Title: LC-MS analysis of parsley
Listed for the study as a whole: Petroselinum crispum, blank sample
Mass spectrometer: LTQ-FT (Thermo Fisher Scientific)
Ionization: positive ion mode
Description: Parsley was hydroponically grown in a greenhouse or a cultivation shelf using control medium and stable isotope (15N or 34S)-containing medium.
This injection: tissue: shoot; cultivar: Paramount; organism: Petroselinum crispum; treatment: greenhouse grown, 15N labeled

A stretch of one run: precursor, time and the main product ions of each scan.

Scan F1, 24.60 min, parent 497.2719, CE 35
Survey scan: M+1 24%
149.0488 | 4 / 167.0538 | 6 / 218.7861 | 13 / 236.1842 | 11 / 236.9334 | 19 / 266.9657 | 3
293.1120 | 9 / 303.2499 | 3 / 315.2049 | 8 / 316.8722 | 5 / 321.1505 | 20 / 335.1690 | 4
347.0237 | 8 / 349.4105 | 6 / 365.0527 | 9 / 369.0989 | 4 / 379.0831 | 11 / 381.1934 | 3
391.3087 | 4 / 427.0712 | 3 / 478.5818 | 24 / 479.1834 | 100

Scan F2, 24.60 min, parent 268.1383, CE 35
88.9940 | 93 / 136.9729 | 3 / 167.9723 | 3 / 170.0390 | 18 / 179.8795 | 5 / 182.1150 | 16
195.8795 | 2 / 198.2239 | 5 / 199.2020 | 3 / 209.0873 | 3 / 212.2092 | 2 / 223.2340 | 4
224.1470 | 5 / 225.0481 | 8 / 227.0939 | 3 / 233.0769 | 6 / 240.2229 | 10 / 248.3037 | 6
249.7697 | 73 / 250.7906 | 100 / 252.2113 | 8 / 253.1370 | 2

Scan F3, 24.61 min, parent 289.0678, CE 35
126.9250 | 13 / 145.1123 | 12 / 149.1205 | 45 / 155.9949 | 9 / 157.0679 | 92 / 167.0238 | 56
175.1160 | 8 / 176.9893 | 10 / 179.0620 | 17 / 198.9844 | 13 / 203.9888 | 15 / 215.1148 | 7
217.2725 | 10 / 229.1641 | 30 / 242.0605 | 8 / 243.0841 | 35 / 245.0195 | 24 / 252.0417 | 10
253.1403 | 14 / 260.8212 | 9 / 271.1506 | 100 / 273.0843 | 6

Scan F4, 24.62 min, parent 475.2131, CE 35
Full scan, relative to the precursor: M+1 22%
133.1779 | 7 / 163.0002 | 13 / 180.9905 | 13 / 247.1348 | 13 / 252.9080 | 10 / 271.0630 | 11
275.1077 | 16 / 289.0710 | 28 / 292.0962 | 7 / 295.2048 | 36 / 312.7638 | 100 / 324.1309 | 32
325.1042 | 28 / 343.0522 | 12 / 377.0355 | 28 / 383.9713 | 14 / 385.1002 | 15 / 425.7126 | 8
431.3972 | 9 / 456.3592 | 12 / 457.0919 | 24 / 459.2522 | 6

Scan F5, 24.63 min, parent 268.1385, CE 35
88.9221 | 51 / 109.1473 | 3 / 136.0691 | 3 / 137.8376 | 2 / 146.1530 | 5 / 168.0856 | 4
177.8883 | 4 / 179.9930 | 5 / 182.1982 | 8 / 210.2556 | 6 / 212.1134 | 4 / 222.0558 | 4
222.9733 | 6 / 223.8630 | 4 / 226.2437 | 3 / 227.0642 | 3 / 233.1334 | 7 / 236.1888 | 4
248.1317 | 3 / 250.7592 | 100 / 253.1566 | 6 / 259.2809 | 6

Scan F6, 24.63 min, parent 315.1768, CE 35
133.0001 | 100 / 134.9779 | 7 / 153.1069 | 6 / 183.1539 | 23 / 200.9910 | 4 / 224.8967 | 6
239.1825 | 4 / 255.1274 | 6 / 256.9713 | 3 / 269.1441 | 11 / 271.0871 | 42 / 273.1818 | 13
274.0661 | 9 / 279.1590 | 7 / 283.1890 | 11 / 286.0626 | 7 / 287.1906 | 10 / 297.0908 | 62
298.1483 | 4 / 300.1767 | 33 / 301.2977 | 4 / 302.7254 | 4

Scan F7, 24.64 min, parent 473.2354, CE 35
161.0211 | 9 / 179.1302 | 10 / 221.1604 | 18 / 253.0997 | 7 / 265.2816 | 27 / 291.2202 | 5
294.9938 | 17 / 298.7084 | 5 / 313.3231 | 6 / 323.2614 | 9 / 339.3409 | 6 / 340.6537 | 11
341.3713 | 10 / 375.4452 | 5 / 391.7789 | 5 / 401.3639 | 6 / 409.4426 | 8 / 419.0813 | 5
425.9923 | 11 / 428.9405 | 6 / 437.2967 | 7 / 455.1308 | 100

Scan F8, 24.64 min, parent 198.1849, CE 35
68.9304 | 51 / 71.9617 | 20 / 78.9999 | 23 / 80.9507 | 53 / 82.9075 | 100 / 86.0735 | 17
93.0287 | 34 / 94.9902 | 51 / 97.0135 | 89 / 99.9875 | 33 / 107.0469 | 57 / 109.0125 | 13
111.0910 | 34 / 114.1051 | 20 / 121.0193 | 53 / 124.1599 | 11 / 125.0352 | 25 / 128.1256 | 36
135.0945 | 15 / 156.1676 | 16 / 163.1019 | 20 / 180.0401 | 58

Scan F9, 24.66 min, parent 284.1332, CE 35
86.9673 | 21 / 97.0113 | 13 / 104.9534 | 100 / 109.0151 | 30 / 120.8712 | 13 / 149.1827 | 46
154.9771 | 10 / 163.2137 | 21 / 172.0017 | 8 / 177.0603 | 22 / 190.8632 | 9 / 205.1022 | 14
231.0966 | 22 / 237.9084 | 35 / 239.0276 | 29 / 242.2261 | 9 / 247.2889 | 47 / 249.0476 | 54
257.0722 | 11 / 266.2585 | 50 / 266.9971 | 46 / 270.1060 | 72

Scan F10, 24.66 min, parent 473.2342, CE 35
133.0279 | 9 / 176.1351 | 7 / 222.7951 | 7 / 231.2006 | 6 / 265.0272 | 52 / 275.1260 | 9
295.0792 | 21 / 313.2324 | 7 / 327.0519 | 10 / 339.0450 | 10 / 341.0909 | 7 / 343.1716 | 7
354.9303 | 17 / 369.0185 | 8 / 406.7929 | 7 / 418.8671 | 5 / 425.8783 | 6 / 427.2063 | 19
429.0988 | 8 / 436.9999 | 15 / 439.3664 | 5 / 455.0876 | 100

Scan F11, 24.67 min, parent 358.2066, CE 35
132.9139 | 3 / 151.0568 | 100 / 178.0683 | 2 / 195.1095 | 3 / 196.1085 | 5 / 294.9804 | 4
312.8271 | 16 / 340.3556 | 30

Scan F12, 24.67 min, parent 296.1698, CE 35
89.0990 | 4 / 98.9905 | 4 / 113.0616 | 4 / 116.9317 | 10 / 119.0574 | 8 / 133.1193 | 4
133.9640 | 9 / 175.9390 | 8 / 205.0095 | 13 / 206.0378 | 5 / 218.9821 | 9 / 220.1533 | 9
231.2253 | 6 / 236.9943 | 16 / 242.2245 | 3 / 250.9880 | 44 / 254.9289 | 15 / 277.1133 | 24
278.1797 | 100 / 279.0218 | 20 / 280.2364 | 3 / 287.1750 | 7

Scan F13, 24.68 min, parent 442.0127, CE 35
132.9736 | 25 / 259.2012 | 13 / 263.1660 | 24 / 293.0405 | 23 / 294.2279 | 23 / 307.8998 | 15
309.3457 | 38 / 311.2166 | 14 / 312.2462 | 32 / 315.0964 | 24 / 324.0136 | 15 / 351.1570 | 18
354.0836 | 28 / 358.0159 | 13 / 370.0385 | 81 / 376.2167 | 28 / 376.9826 | 28 / 389.1727 | 49
405.2348 | 17 / 413.9960 | 27 / 424.2724 | 100 / 432.4241 | 40

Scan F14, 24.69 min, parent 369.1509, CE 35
133.1158 | 13 / 163.0010 | 12 / 171.0026 | 78 / 180.9997 | 19 / 189.1013 | 100 / 206.9443 | 5
293.1485 | 6 / 323.1170 | 2 / 327.2190 | 5 / 351.0435 | 7

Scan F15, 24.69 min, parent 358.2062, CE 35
132.9988 | 3 / 150.9677 | 100 / 195.1006 | 2 / 312.8198 | 14 / 340.3681 | 17

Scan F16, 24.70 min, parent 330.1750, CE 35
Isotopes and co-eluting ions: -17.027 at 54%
105.9915 | 6 / 132.8442 | 3 / 150.9779 | 37 / 167.1962 | 3 / 168.1078 | 16 / 197.0700 | 2
198.1902 | 10 / 204.8992 | 2 / 221.1128 | 3 / 250.8098 | 3 / 258.9644 | 2 / 270.2152 | 2
270.9593 | 3 / 289.0502 | 2 / 295.0296 | 11 / 299.9529 | 2 / 302.3539 | 3 / 312.3771 | 100
313.1333 | 65 / 316.1666 | 2

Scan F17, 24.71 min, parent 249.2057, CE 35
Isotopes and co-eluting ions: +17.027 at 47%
87.0243 | 5 / 100.8499 | 5 / 114.8441 | 38 / 116.8878 | 14 / 123.1094 | 2 / 134.9782 | 11
145.0031 | 2 / 150.9366 | 7 / 172.9673 | 100 / 175.0260 | 11 / 177.0319 | 2 / 187.0101 | 5
189.1454 | 4 / 190.2218 | 3 / 191.0679 | 4 / 193.0827 | 7 / 203.1310 | 14 / 205.0903 | 3
213.1350 | 2 / 221.0504 | 5 / 231.0255 | 57 / 240.0226 | 3

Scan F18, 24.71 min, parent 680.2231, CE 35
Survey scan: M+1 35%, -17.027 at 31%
255.2595 | 7 / 290.3176 | 7 / 307.0432 | 22 / 322.9264 | 11 / 338.9882 | 7 / 340.8193 | 13
361.0094 | 8 / 364.7253 | 100 / 387.8539 | 7 / 418.8390 | 6 / 446.4671 | 11 / 470.8764 | 32
472.0187 | 12 / 473.0784 | 28 / 476.0519 | 10 / 488.1119 | 7 / 526.3985 | 5 / 530.3021 | 7
547.5349 | 5 / 566.0761 | 8 / 662.4606 | 45 / 663.1747 | 5

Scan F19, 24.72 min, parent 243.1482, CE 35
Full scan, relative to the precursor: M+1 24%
84.9027 | 22 / 98.9857 | 4 / 127.0440 | 2 / 129.0101 | 25 / 145.1522 | 15 / 159.0822 | 3
165.0999 | 6 / 169.1799 | 4 / 197.0074 | 100 / 215.1710 | 5 / 225.0849 | 33

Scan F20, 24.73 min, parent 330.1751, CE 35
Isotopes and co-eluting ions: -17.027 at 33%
106.0080 | 11 / 125.0014 | 4 / 149.0487 | 5 / 150.9943 | 35 / 161.8707 | 3 / 168.0990 | 11
175.0879 | 5 / 197.0394 | 7 / 198.1663 | 16 / 202.9543 | 4 / 240.0820 | 5 / 253.1826 | 5
254.9389 | 4 / 264.1991 | 4 / 267.1039 | 5 / 271.1880 | 11 / 283.9457 | 6 / 285.2536 | 3
289.2559 | 8 / 294.7809 | 11 / 302.3201 | 4 / 313.1419 | 100

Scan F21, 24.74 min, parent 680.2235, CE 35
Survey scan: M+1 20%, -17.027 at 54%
255.3101 | 11 / 287.1841 | 7 / 299.2551 | 25 / 303.1536 | 19 / 306.8964 | 9 / 322.7610 | 26
341.1985 | 11 / 362.8475 | 10 / 364.1946 | 8 / 364.9744 | 38 / 454.3137 | 13 / 472.5505 | 47
473.4131 | 21 / 496.4425 | 12 / 530.7046 | 29 / 543.7842 | 13 / 566.7714 | 25 / 643.9805 | 29
644.7235 | 10 / 645.3391 | 11 / 660.7419 | 14 / 662.5223 | 100

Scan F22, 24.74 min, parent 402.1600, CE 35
138.8313 | 8 / 144.9698 | 2 / 204.9298 | 100 / 215.1781 | 4 / 216.2297 | 2 / 267.9601 | 3
356.2304 | 3 / 366.8675 | 5 / 373.8250 | 3 / 375.2422 | 2 / 384.4363 | 8 / 393.0752 | 4

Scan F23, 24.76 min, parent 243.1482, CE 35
84.9156 | 21 / 98.9839 | 3 / 127.0379 | 2 / 128.9754 | 26 / 144.9843 | 18 / 165.0948 | 8
168.9445 | 5 / 196.1874 | 2 / 197.0723 | 100 / 201.9610 | 2 / 215.1487 | 5 / 225.0992 | 43

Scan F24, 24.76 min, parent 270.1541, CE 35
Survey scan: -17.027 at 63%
85.0870 | 5 / 94.9807 | 4 / 119.0055 | 10 / 144.8409 | 5 / 147.0427 | 6 / 153.0013 | 56
156.1575 | 5 / 158.0738 | 7 / 178.7889 | 5 / 186.9151 | 7 / 189.9830 | 6 / 203.0130 | 5
207.8174 | 9 / 224.1404 | 8 / 225.1064 | 19 / 226.2280 | 4 / 229.1113 | 18 / 234.2601 | 4
251.3094 | 9 / 252.2053 | 37 / 253.0001 | 100 / 263.8112 | 4

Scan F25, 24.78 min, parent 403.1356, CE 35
205.0362 | 26 / 206.1353 | 35 / 216.0209 | 26 / 222.0464 | 8 / 223.0783 | 25 / 241.1675 | 70
245.0841 | 8 / 269.1804 | 6 / 273.1701 | 22 / 279.0911 | 8 / 287.2664 | 9 / 297.3634 | 8
314.3518 | 8 / 338.9700 | 6 / 340.2751 | 24 / 340.8816 | 6 / 357.4131 | 11 / 362.9565 | 7
367.7951 | 15 / 374.8334 | 7 / 385.1705 | 100 / 387.3543 | 11

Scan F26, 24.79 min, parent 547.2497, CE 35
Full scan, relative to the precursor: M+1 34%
165.0027 | 13 / 167.0769 | 4 / 183.0295 | 100 / 366.9950 | 2 / 510.8459 | 2 / 528.9831 | 48

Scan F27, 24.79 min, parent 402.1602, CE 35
126.9616 | 5 / 138.8887 | 10 / 187.1264 | 4 / 204.9762 | 100 / 215.1489 | 12 / 220.0423 | 4
222.7853 | 6 / 238.9856 | 8 / 240.0111 | 10 / 291.1525 | 3 / 310.3873 | 2 / 312.9175 | 8
321.9705 | 4 / 330.8586 | 4 / 340.3734 | 19 / 343.0531 | 5 / 357.0653 | 3 / 359.3767 | 3
366.7433 | 9 / 384.0146 | 17 / 384.9743 | 18 / 392.7701 | 3

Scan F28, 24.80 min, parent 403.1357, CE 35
124.8764 | 9 / 130.9809 | 8 / 174.9698 | 9 / 205.0103 | 34 / 206.2100 | 17 / 215.9446 | 8
223.0954 | 16 / 235.1150 | 11 / 241.2034 | 100 / 247.1029 | 8 / 258.9617 | 9 / 272.9773 | 9
304.7215 | 9 / 327.0661 | 9 / 340.3640 | 55 / 343.1217 | 12 / 345.2927 | 14 / 355.1714 | 9
357.2510 | 23 / 366.9100 | 30 / 385.2969 | 86 / 393.3220 | 10

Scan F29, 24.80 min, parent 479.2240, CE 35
136.9935 | 3 / 164.9741 | 17 / 182.9402 | 100 / 297.1404 | 3 / 303.1102 | 6 / 317.0674 | 4
331.1215 | 3 / 333.1565 | 2 / 360.9808 | 2 / 461.1732 | 13

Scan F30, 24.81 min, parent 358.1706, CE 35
132.9843 | 2 / 151.0009 | 100 / 312.9073 | 15

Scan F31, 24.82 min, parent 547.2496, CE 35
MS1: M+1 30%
164.9984 | 11 / 183.0302 | 100 / 236.9392 | 6 / 309.2098 | 3 / 528.3946 | 7 / 529.0577 | 37

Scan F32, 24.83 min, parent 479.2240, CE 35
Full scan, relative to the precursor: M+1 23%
137.0324 | 3 / 146.8952 | 7 / 164.9967 | 17 / 182.9806 | 100 / 296.8265 | 4 / 303.0120 | 3
331.0811 | 4 / 461.2667 | 3

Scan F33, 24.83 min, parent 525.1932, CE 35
165.0561 | 20 / 182.9866 | 100 / 344.9778 | 3 / 363.0154 | 5 / 506.8791 | 3

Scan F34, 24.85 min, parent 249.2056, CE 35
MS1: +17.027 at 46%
86.9122 | 24 / 101.0115 | 9 / 114.9079 | 41 / 116.9775 | 21 / 123.0242 | 3 / 126.9493 | 4
135.0471 | 4 / 148.9960 | 3 / 151.0445 | 9 / 161.1381 | 4 / 163.0161 | 2 / 173.1013 | 100
175.0209 | 17 / 186.9102 | 5 / 189.0169 | 7 / 190.0431 | 3 / 193.1245 | 4 / 202.9974 | 26
204.8970 | 3 / 213.2702 | 5 / 220.9259 | 11 / 231.0659 | 82

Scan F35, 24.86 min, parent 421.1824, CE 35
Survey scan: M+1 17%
137.0045 | 5 / 165.0282 | 14 / 182.9962 | 100 / 403.1124 | 3

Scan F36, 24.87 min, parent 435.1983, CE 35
137.0632 | 9 / 141.0686 | 3 / 147.0303 | 4 / 165.0522 | 17 / 182.9760 | 100 / 183.9173 | 2
207.0537 | 3 / 273.1085 | 4 / 303.2034 | 2 / 375.1948 | 4 / 389.1668 | 2 / 399.2565 | 2
417.2768 | 9

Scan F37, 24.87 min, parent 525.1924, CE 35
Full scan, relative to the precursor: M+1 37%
164.9401 | 17 / 182.9494 | 100 / 362.9470 | 3

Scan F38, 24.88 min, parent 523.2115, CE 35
165.0165 | 16 / 183.0103 | 100 / 229.0733 | 2 / 315.2510 | 5 / 340.2754 | 2 / 341.0260 | 4
356.9860 | 3 / 361.1994 | 4 / 375.0259 | 3 / 391.2487 | 12 / 505.1793 | 9

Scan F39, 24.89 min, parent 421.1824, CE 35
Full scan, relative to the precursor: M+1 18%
137.1120 | 7 / 147.0440 | 2 / 164.9976 | 14 / 183.0778 | 100

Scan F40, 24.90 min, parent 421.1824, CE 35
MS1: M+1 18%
136.9826 | 9 / 138.0145 | 4 / 164.9802 | 10 / 166.0733 | 12 / 182.9502 | 100 / 184.0671 | 85
242.8627 | 2 / 274.2540 | 4 / 303.7633 | 4 / 333.2799 | 2 / 404.2883 | 2

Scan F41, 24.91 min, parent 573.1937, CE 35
164.9896 | 12 / 182.9443 | 100 / 345.1599 | 4 / 391.0870 | 3

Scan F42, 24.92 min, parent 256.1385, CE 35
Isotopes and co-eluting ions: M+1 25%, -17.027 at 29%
120.9951 | 6 / 123.8411 | 5 / 130.0025 | 66 / 131.0768 | 6 / 147.9115 | 6 / 162.1141 | 9
167.1075 | 6 / 193.1028 | 7 / 195.1355 | 6 / 196.0729 | 7 / 196.8464 | 5 / 208.1317 | 15
210.0620 | 29 / 213.9253 | 8 / 215.0536 | 20 / 219.9888 | 11 / 221.0545 | 8 / 228.1166 | 21
229.0429 | 6 / 238.2229 | 75 / 239.0693 | 100 / 241.1427 | 4

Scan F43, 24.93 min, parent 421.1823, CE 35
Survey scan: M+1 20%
137.0044 | 11 / 138.0398 | 10 / 147.0602 | 2 / 165.0122 | 11 / 166.0558 | 14 / 182.9940 | 100
184.0937 | 100 / 304.0502 | 4 / 322.1228 | 2 / 396.9657 | 3

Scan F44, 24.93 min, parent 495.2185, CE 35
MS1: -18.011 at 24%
151.0551 | 100 / 165.0101 | 3 / 182.9885 | 42 / 185.0817 | 5 / 312.2934 | 11 / 312.9413 | 49
319.2549 | 3 / 333.1380 | 3 / 459.1113 | 3 / 477.2851 | 8

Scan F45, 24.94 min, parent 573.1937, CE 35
165.0327 | 10 / 183.0797 | 100 / 345.2893 | 3 / 391.0391 | 2 / 411.0547 | 3 / 425.2020 | 2

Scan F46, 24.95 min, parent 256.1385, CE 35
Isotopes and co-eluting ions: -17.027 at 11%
102.0748 | 5 / 109.9837 | 5 / 121.0830 | 3 / 130.1721 | 54 / 131.1353 | 7 / 137.0489 | 5
156.1041 | 3 / 160.0420 | 5 / 163.1113 | 4 / 169.8624 | 3 / 172.0595 | 4 / 175.0351 | 9
196.0820 | 9 / 210.1010 | 24 / 212.0425 | 4 / 214.8929 | 13 / 219.8537 | 9 / 221.0192 | 5
226.1128 | 9 / 233.0638 | 3 / 238.1898 | 77 / 239.0776 | 100

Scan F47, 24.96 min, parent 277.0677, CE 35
126.9505 | 3 / 132.9408 | 7 / 144.9660 | 3 / 147.0140 | 7 / 173.0335 | 3 / 177.0002 | 3
189.1509 | 4 / 202.9668 | 3 / 216.8716 | 5 / 231.0343 | 12 / 233.1144 | 4 / 235.1628 | 100
241.0591 | 3 / 249.1941 | 8 / 259.1243 | 54 / 260.0052 | 4 / 268.2818 | 3

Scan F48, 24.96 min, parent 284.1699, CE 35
108.8474 | 17 / 110.9723 | 8 / 115.0316 | 7 / 121.0313 | 10 / 134.9449 | 13 / 137.0583 | 5
163.0969 | 8 / 164.9959 | 9 / 166.9713 | 34 / 179.1202 | 9 / 205.1268 | 6 / 230.9095 | 5
238.0361 | 17 / 239.1906 | 58 / 240.0488 | 10 / 242.1078 | 7 / 249.2935 | 7 / 256.2914 | 18
265.1846 | 19 / 266.0776 | 38 / 266.9047 | 7 / 269.9890 | 100

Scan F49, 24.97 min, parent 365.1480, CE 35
149.1633 | 2 / 165.1144 | 7 / 183.0730 | 100 / 184.8828 | 12 / 203.0019 | 31 / 208.1340 | 2
231.1475 | 5 / 251.0267 | 3 / 254.1469 | 3 / 264.8170 | 2 / 319.0681 | 19 / 329.2162 | 3
330.2875 | 2 / 333.1806 | 5 / 337.3583 | 2 / 338.3112 | 2 / 347.1061 | 30 / 356.3051 | 3

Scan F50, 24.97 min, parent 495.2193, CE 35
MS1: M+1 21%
151.0287 | 100 / 165.0161 | 7 / 183.0750 | 38 / 297.2664 | 3 / 312.3568 | 7 / 313.0208 | 50
377.0341 | 2 / 477.0578 | 11

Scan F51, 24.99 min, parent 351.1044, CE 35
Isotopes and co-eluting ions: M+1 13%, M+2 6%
171.1018 | 4 / 189.0347 | 8 / 211.2019 | 3 / 244.9547 | 4 / 274.9896 | 3 / 289.2275 | 3
307.2799 | 7 / 308.9152 | 3 / 318.9571 | 9 / 333.2187 | 100 / 336.1590 | 3 / 342.3673 | 5

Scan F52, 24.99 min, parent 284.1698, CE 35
94.9289 | 26 / 96.0303 | 13 / 104.9041 | 15 / 109.0144 | 17 / 110.9870 | 13 / 120.9931 | 9
135.0855 | 21 / 163.1162 | 23 / 165.0568 | 6 / 167.0287 | 6 / 177.2101 | 14 / 191.0924 | 10
229.0243 | 11 / 230.9503 | 12 / 238.1445 | 16 / 238.9388 | 70 / 239.9842 | 6 / 242.0507 | 17
247.2158 | 42 / 266.1106 | 43 / 267.0432 | 15 / 269.9486 | 100

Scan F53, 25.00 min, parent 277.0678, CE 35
119.0411 | 3 / 126.8616 | 3 / 131.0739 | 4 / 144.9272 | 3 / 147.1842 | 4 / 171.0834 | 2
176.9741 | 7 / 179.0180 | 3 / 216.8759 | 2 / 219.0088 | 3 / 230.9933 | 14 / 233.2774 | 3
235.1767 | 100 / 241.1822 | 4 / 245.0132 | 2 / 249.0966 | 12 / 259.0562 | 54

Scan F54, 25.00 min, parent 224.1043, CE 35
100.0950 | 2 / 147.1162 | 2 / 153.1394 | 4 / 153.8900 | 5 / 162.9294 | 3 / 164.0467 | 6
164.9742 | 20 / 178.0744 | 28 / 181.0656 | 3 / 182.8805 | 75 / 188.1904 | 3 / 201.0394 | 7
206.1356 | 30 / 207.1369 | 52 / 208.0798 | 100 / 210.0398 | 9

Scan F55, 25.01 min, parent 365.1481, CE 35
165.0101 | 11 / 178.9877 | 5 / 182.9540 | 100 / 185.1078 | 17 / 202.9926 | 28 / 217.0816 | 3
231.0137 | 11 / 233.1934 | 3 / 234.9078 | 4 / 283.0904 | 5 / 289.0363 | 5 / 297.2261 | 3
302.8214 | 3 / 307.2253 | 5 / 317.2219 | 2 / 319.3054 | 9 / 321.2040 | 4 / 329.3727 | 4
333.1561 | 10 / 337.1282 | 4 / 347.0767 | 35 / 348.0540 | 6

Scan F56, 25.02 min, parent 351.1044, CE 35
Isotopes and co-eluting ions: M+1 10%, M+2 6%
134.8502 | 2 / 171.0534 | 2 / 178.9207 | 3 / 189.1999 | 24 / 194.8897 | 2 / 231.0904 | 3
233.1561 | 3 / 266.1339 | 3 / 283.2076 | 3 / 292.1072 | 14 / 308.7328 | 5 / 319.2292 | 9
323.3400 | 5 / 331.9640 | 7 / 333.2213 | 100 / 342.0653 | 3

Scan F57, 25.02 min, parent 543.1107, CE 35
233.1079 | 6 / 309.0548 | 12 / 319.0889 | 5 / 336.2176 | 8 / 337.0773 | 100 / 412.3184 | 15
413.0328 | 65 / 524.4700 | 3 / 525.2004 | 10

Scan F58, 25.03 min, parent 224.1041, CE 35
79.0835 | 2 / 84.0378 | 2 / 120.9069 | 4 / 151.9534 | 3 / 163.9464 | 3 / 165.0029 | 12
177.0400 | 7 / 178.0959 | 19 / 179.9892 | 2 / 182.7832 | 100 / 195.8660 | 14 / 201.0359 | 10
202.9857 | 5 / 206.0400 | 25 / 206.9689 | 63 / 208.0931 | 63 / 209.0033 | 2 / 210.0311 | 5
214.8599 | 9

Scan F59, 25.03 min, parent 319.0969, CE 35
122.9783 | 5 / 137.1186 | 5 / 146.9547 | 3 / 179.0217 | 48 / 196.9283 | 100 / 301.1653 | 7

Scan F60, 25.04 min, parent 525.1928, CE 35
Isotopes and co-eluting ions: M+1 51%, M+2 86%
164.9029 | 10 / 182.8868 | 100 / 185.1496 | 2 / 345.0527 | 2 / 365.0715 | 2 / 409.2522 | 4
